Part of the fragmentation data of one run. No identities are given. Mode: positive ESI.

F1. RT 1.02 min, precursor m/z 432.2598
-----
415.1856	999;
414.0138	282;
397.2821	212;
369.2708	153;
127.0853	95;
381.2293	91;
387.2420	81;
156.9883	75;
302.3698	74;
111.1473	73;
99.0205	71;
123.1411	70;
372.2701	63;
373.0197	57;
226.9849	56;
333.2738	52;
388.1272	51;
239.1315	51;
271.0192	51;
357.2866	45
-----

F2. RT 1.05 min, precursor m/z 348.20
-----
331.2260	999;
313.1345	331;
99.1058	184;
285.7556	176;
125.0575	164;
185.1514	146;
316.2554	124;
169.1609	122;
306.7585	119;
201.1913	116;
210.1012	115;
219.1079	114;
142.0206	103;
204.2355	99;
115.0806	99;
213.1949	93;
245.1230	89;
131.1149	87;
304.3542	84;
113.0838	78;
203.2434	77;
137.0556	74
-----

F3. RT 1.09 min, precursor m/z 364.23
-----
346.2331	999;
347.1614	928;
301.1844	508;
113.0984	409;
251.3167	375;
320.2758	333;
304.8785	319;
292.3029	292;
267.0454	286;
115.1169	267;
263.3121	263;
329.1456	258;
125.0991	250;
328.0733	223;
141.1105	218;
97.1363	218;
157.2008	209;
123.1367	191;
265.2149	156;
137.1270	154;
334.2754	146;
273.2574	144
-----

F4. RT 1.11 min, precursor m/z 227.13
-----
169.1076	999;
209.0850	692;
166.9680	100;
149.1510	66;
210.1577	56;
125.1197	46;
168.1214	45;
210.9441	42
-----

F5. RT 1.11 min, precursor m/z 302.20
-----
99.0440	999;
157.0855	612;
97.0645	527;
235.1042	293;
124.0055	290;
285.2429	288;
231.7369	287;
286.2116	273;
135.8986	271;
171.1479	244;
198.9057	242;
143.0578	239
-----

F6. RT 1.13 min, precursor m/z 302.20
-----
285.1385	999;
267.2114	178;
167.0550	158;
97.1129	139;
284.2011	119;
227.0339	109;
157.1684	92;
242.0764	71;
249.1851	65;
95.0738	54;
127.0488	54;
169.1315	42;
257.2328	42
-----

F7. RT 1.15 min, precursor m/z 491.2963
-----
472.9807	999;
474.3720	593;
428.1224	251;
258.9505	237;
153.1620	219;
456.3971	214;
227.1761	202;
248.0031	191;
430.7263	190;
342.2790	169;
361.1902	168;
482.1743	157;
265.8712	153;
290.2410	151;
403.1797	148;
355.3476	145;
446.2299	142;
280.9362	136;
465.3887	126;
167.1114	121;
185.0494	118;
421.7807	116
-----

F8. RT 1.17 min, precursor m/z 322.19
-----
304.2144	999;
305.3053	276;
286.7883	242;
258.9017	188;
247.2483	151;
185.1939	126;
210.8957	122;
184.2193	116;
190.9174	105;
264.1506	100;
160.1709	85;
95.1043	84;
235.2170	84;
278.3166	82;
161.1162	82;
262.2693	80;
212.8959	79;
209.1053	78;
267.1589	68;
177.2233	67;
221.0678	56;
220.0236	53
-----

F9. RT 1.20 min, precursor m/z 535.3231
-----
517.1832	999;
519.1629	849;
475.0812	630;
490.8943	450;
518.1328	345;
499.2149	340;
516.2491	302;
478.0971	284;
445.0759	268;
503.1838	245;
461.2015	245;
405.4095	223;
437.2159	206;
413.7777	179;
477.4028	168;
476.7685	162;
471.4325	154;
281.1567	147;
455.1652	142;
183.0511	142;
473.1038	142;
255.1076	141
-----

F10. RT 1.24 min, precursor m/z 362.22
-----
345.1620	999;
344.1665	262;
327.1419	253;
299.1510	244;
232.1671	182;
97.0855	148;
181.1276	125;
281.1959	120;
317.1541	114;
113.0432	107;
185.0855	102;
288.2625	97;
333.3022	88;
101.1092	85;
201.2073	80;
156.9523	79;
152.9484	73;
180.1279	63;
187.1420	62;
287.0290	61;
109.1102	60;
263.1182	59
-----

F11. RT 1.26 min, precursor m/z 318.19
-----
301.2058	999;
157.0897	321;
99.1110	230;
113.1497	179;
282.9804	172;
127.0826	169;
97.1277	156;
273.1779	111;
123.1480	101;
169.0995	91;
125.1175	85;
243.2032	76;
115.0826	70;
101.1292	60;
147.0578	54;
301.8749	48;
109.1494	47
-----

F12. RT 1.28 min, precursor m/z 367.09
-----
309.0857	999;
340.0793	338;
349.2638	301;
307.2449	77;
350.2142	65;
293.1873	59;
331.3692	54;
308.1280	48;
323.0887	45;
179.1812	44
-----

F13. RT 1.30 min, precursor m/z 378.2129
-----
361.3358	999;
287.3465	214;
334.9957	193;
321.1656	171;
280.9901	165;
343.2928	165;
155.0220	150;
279.2998	145;
101.0404	117;
318.9426	114;
337.4041	111;
362.2677	108;
97.1158	98;
179.8785	90;
100.0466	89;
317.0369	85;
209.1286	83;
169.1026	81;
322.0905	80;
261.0944	71;
249.3139	69;
158.1457	66
-----

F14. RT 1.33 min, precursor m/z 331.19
-----
313.0857	999;
253.1047	443;
314.1296	414;
255.0308	300;
295.1945	164;
143.0372	153;
315.0633	135;
154.9825	134;
272.3201	130;
137.1652	125;
222.9682	121;
268.1692	113;
185.1607	112;
254.3050	109;
275.0667	102;
203.1299	99;
285.2015	98;
257.2377	95;
197.1588	94;
184.2361	80;
101.0840	75;
153.0648	67
-----

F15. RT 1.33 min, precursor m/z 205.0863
-----
205.0873	999;
159.1163	303;
182.0914	262;
187.9256	227;
97.9009	208;
150.0023	183;
101.0677	164;
171.0969	159
-----

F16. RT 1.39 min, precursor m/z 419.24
-----
401.1876	999;
402.2113	474;
275.2854	347;
345.1394	252;
384.3008	229;
265.2448	211;
361.0148	201;
358.9472	170;
307.3752	169;
393.7940	153;
127.1264	142;
285.1265	136;
151.0856	130;
177.1678	129;
403.3301	127;
300.9192	124;
375.0451	122;
321.0673	113;
149.0848	110;
357.2324	110;
293.2387	106;
289.2657	98
-----

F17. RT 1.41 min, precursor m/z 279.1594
-----
205.0506	999;
149.0447	262;
261.2125	190
-----

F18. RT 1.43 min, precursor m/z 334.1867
-----
317.2263	999;
97.0481	632;
113.1465	611;
115.0362	484;
316.2539	379;
149.0101	377;
257.2613	375;
109.0438	365;
187.1494	317;
298.8497	298;
95.1156	261;
266.9210	254;
171.0799	238;
167.1714	225;
153.0697	211;
276.1197	181;
274.9181	177;
207.1263	176;
306.3219	170;
289.1457	160;
273.9908	157;
288.1646	154
-----

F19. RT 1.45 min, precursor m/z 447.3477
-----
289.1714	999;
307.2548	518;
85.1130	299;
431.1240	229;
430.2907	144;
149.1279	143;
429.3053	103;
412.0161	100;
167.1020	71;
391.3489	71;
349.2361	60;
403.1916	59;
389.1712	57;
384.4243	53;
415.0757	52;
271.2389	49;
327.1519	43;
387.9908	43
-----

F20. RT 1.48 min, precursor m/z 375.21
-----
357.2396	999;
358.4169	695;
270.3085	612;
330.2311	329;
256.2425	322;
271.1328	261;
366.9038	243;
245.2128	238;
242.9473	234;
301.2893	212;
315.3501	206;
345.1602	174;
257.2000	157;
288.2750	144;
300.1159	133;
277.0611	131;
193.0256	124;
289.9026	123;
287.2358	122;
137.0930	118;
277.9361	117;
151.1916	108
-----

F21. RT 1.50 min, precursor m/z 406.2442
-----
389.2383	999;
276.2479	310;
346.1672	239;
371.2748	237;
157.0502	206;
251.1143	193;
343.2661	181;
99.1148	172;
97.1242	164;
318.2795	156;
153.1688	144;
187.2363	138;
347.2585	132;
329.1257	131;
359.2541	130;
139.0107	128;
347.9818	121;
327.2528	111;
372.0647	109;
127.0586	101;
227.0964	101;
301.3533	99
-----

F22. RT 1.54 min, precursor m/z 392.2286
-----
374.1556	999;
375.2542	891;
149.0499	398;
157.1672	355;
329.1856	265;
280.2223	263;
113.1322	240;
357.2195	217;
279.1369	207;
316.7976	198;
96.9907	176;
115.0813	164;
123.1212	149;
347.2619	149;
308.2680	142;
129.0579	138;
150.0797	137;
169.0899	124;
325.2812	115;
181.1463	113;
101.0315	109;
219.1906	107
-----

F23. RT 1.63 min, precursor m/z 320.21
-----
303.2064	999;
274.9950	793;
285.2579	729;
99.0693	514;
97.1168	354;
260.9149	350;
262.0074	327;
243.2189	315;
113.0372	302;
278.8148	285;
115.1234	263;
173.2205	234;
235.0854	197;
127.1078	196;
143.0334	195;
276.9328	171;
246.2144	171;
239.1689	130;
181.1390	130;
188.9550	127;
111.1446	126;
301.3246	125
-----

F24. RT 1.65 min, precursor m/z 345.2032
-----
329.1574	999;
311.2609	222;
328.2157	139;
248.2588	115;
111.0840	114;
303.0003	94;
107.1226	85;
101.0958	76;
197.1281	75;
329.8877	56;
173.2037	55;
121.0149	51;
256.8960	45;
177.2156	42
-----

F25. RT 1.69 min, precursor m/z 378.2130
-----
361.2410	999;
360.0461	860;
99.1239	735;
141.0829	696;
97.1169	592;
123.1193	550;
111.1481	357;
343.2141	340;
101.1070	307;
95.0760	296;
139.1458	292;
115.0297	290;
157.1190	281;
248.2386	258;
85.0780	247;
315.2603	239;
113.1194	206;
335.0593	197;
91.1180	188;
257.2680	171;
169.2082	170;
143.0984	166
-----

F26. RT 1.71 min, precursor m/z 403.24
-----
385.3653	999;
386.2664	199;
358.6572	191;
366.4507	176;
368.2646	164;
367.3239	149;
340.2383	149;
297.1783	147;
284.9123	147;
305.1110	134;
361.1294	126;
357.2735	124;
345.2375	123;
329.1631	113;
255.0543	100;
197.0292	95;
271.1826	85;
102.1222	85;
289.1428	82;
375.4008	78;
300.1561	74;
165.1268	74
-----

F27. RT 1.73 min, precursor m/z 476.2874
-----
459.1136	999;
460.2022	563;
347.2326	270;
419.2502	150;
403.2582	148;
417.2542	128;
442.9843	117;
379.1892	100;
181.1044	97;
468.9373	97;
431.3967	93;
167.0511	84;
123.1350	72;
269.0822	70;
271.2512	66;
418.0099	59;
359.3507	59;
433.4046	59;
432.5100	59;
379.9010	58;
255.1754	57;
381.9719	55
-----

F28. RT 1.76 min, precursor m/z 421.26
-----
403.1329	999;
404.2130	767;
287.6857	283;
377.1665	271;
155.1864	264;
376.4199	235;
337.0611	191;
279.0287	171;
322.9901	165;
239.1842	163;
363.4443	161;
358.2908	160;
301.1592	128;
386.2724	117;
171.0822	111;
282.0768	109;
227.2392	109;
339.1500	105;
385.3250	103;
330.7840	101;
361.1427	96;
286.3337	94
-----

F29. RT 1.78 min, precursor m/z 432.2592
-----
417.2596	999;
416.2856	756;
388.9353	699;
371.0933	591;
399.1939	561;
97.0448	447;
353.2071	302;
389.8752	277;
157.0890	273;
123.1182	250;
346.3018	220;
99.1248	211;
171.1838	196;
113.0925	189;
149.0844	187;
383.0774	183;
125.1015	174;
357.3629	154;
101.0615	148;
155.1338	143;
167.1310	143;
304.3694	143
-----

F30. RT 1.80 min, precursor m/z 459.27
-----
442.1251	999;
440.9969	550;
403.2825	422;
329.0915	350;
414.4719	330;
424.2652	267;
269.1120	248;
415.3898	208;
385.2996	205;
400.8565	180;
339.0998	173;
382.4664	148;
182.8742	148;
398.9015	148;
396.2296	131;
423.1679	125;
361.1678	121;
165.1201	113;
397.0898	110;
372.0155	107;
343.0884	107;
136.9959	104
-----

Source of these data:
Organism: Homo sapiens
MS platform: LTQ Orbitrap Velos
Run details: treatment: mock infection; method: lipidomics, positive mode, HSS T3 column, LTQ Orbitrap Velos; material: primary human microvascular endothelial cells; time: 36 h; extract: MPLEx chloroform phase (lipids)
Study: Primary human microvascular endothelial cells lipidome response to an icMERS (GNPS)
